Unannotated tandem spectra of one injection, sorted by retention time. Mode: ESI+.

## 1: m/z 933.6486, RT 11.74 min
933.6443 1.00
933.8776 0.04
933.8039 0.03

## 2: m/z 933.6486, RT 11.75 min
933.6451 1.00
933.8784 0.03
933.8058 0.03

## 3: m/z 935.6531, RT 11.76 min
933.6443 1.00
935.6501 0.68
933.8000 0.05
933.8774 0.04

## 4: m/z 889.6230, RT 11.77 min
889.6179 1.00
889.8352 0.03

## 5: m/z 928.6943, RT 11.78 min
893.6292 1.00
892.6257 0.81
894.6403 0.11
577.1968 0.03
557.8837 0.03
437.5084 0.03
149.9890 0.02
225.8997 0.02
757.1163 0.02
222.1176 0.02

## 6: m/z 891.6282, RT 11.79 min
889.6189 1.00
891.6245 0.81

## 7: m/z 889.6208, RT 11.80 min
889.6184 1.00
889.7646 0.04
889.8354 0.04

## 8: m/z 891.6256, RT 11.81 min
889.6180 1.00
891.6239 0.91

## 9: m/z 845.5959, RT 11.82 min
845.5915 1.00

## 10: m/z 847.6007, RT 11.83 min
845.5917 1.00
847.5974 0.73
845.7281 0.04
845.7924 0.03

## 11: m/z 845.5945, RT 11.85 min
845.5925 1.00
845.7289 0.05
845.7943 0.04

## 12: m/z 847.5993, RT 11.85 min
847.5978 1.00
845.5920 0.92

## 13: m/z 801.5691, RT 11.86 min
801.5666 1.00
801.7519 0.03
801.6918 0.03

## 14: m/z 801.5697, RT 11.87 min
801.5663 1.00

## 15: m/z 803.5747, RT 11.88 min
801.5663 1.00
803.5722 0.88

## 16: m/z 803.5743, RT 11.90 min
801.5656 1.00
803.5714 0.94
801.6926 0.04

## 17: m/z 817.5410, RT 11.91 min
817.5383 1.00
757.5389 0.48
759.5445 0.16
227.1995 0.09
255.2306 0.05
256.2343 0.04
168.0090 0.03
425.3392 0.03
556.4503 0.03
594.8890 0.03

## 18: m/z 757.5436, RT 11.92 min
757.5408 1.00

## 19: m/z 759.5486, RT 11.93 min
759.5461 1.00
757.5400 0.64

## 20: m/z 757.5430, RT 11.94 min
757.5401 1.00
557.3636 0.01

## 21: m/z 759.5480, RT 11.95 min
759.5458 1.00
757.5397 0.64

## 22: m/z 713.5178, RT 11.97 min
713.5147 1.00
713.6707 0.03

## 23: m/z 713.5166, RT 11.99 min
713.5143 1.00

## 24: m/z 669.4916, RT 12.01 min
669.4886 1.00

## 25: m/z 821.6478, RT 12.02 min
821.6434 1.00
339.3215 0.01
229.1448 0.01
227.2004 0.01
680.1478 0.01
309.2797 0.01

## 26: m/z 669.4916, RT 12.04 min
669.4886 1.00

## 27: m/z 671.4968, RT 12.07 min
671.4941 1.00
670.4908 0.31
670.9518 0.04

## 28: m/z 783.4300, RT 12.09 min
555.2175 1.00
783.4253 0.44
556.2209 0.27
270.9843 0.11
273.1786 0.09
329.0259 0.05
557.2184 0.04
288.9948 0.02
230.9919 0.01
274.1817 0.01

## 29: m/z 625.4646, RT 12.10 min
625.4626 1.00

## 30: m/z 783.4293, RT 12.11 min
555.2184 1.00
783.4265 0.45
556.2217 0.25
270.9848 0.11
273.1791 0.10
329.0262 0.05
557.2189 0.03
288.9954 0.02
453.2815 0.02
274.1811 0.01

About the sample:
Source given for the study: environmental samples
MS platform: LTQ Orbitrap Elite
Method: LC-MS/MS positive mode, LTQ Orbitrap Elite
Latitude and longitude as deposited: 32.63 N, 117.14 W
Setting: surf zone
Material: seawater or river water
Extract: PPL solid-phase extraction
Title: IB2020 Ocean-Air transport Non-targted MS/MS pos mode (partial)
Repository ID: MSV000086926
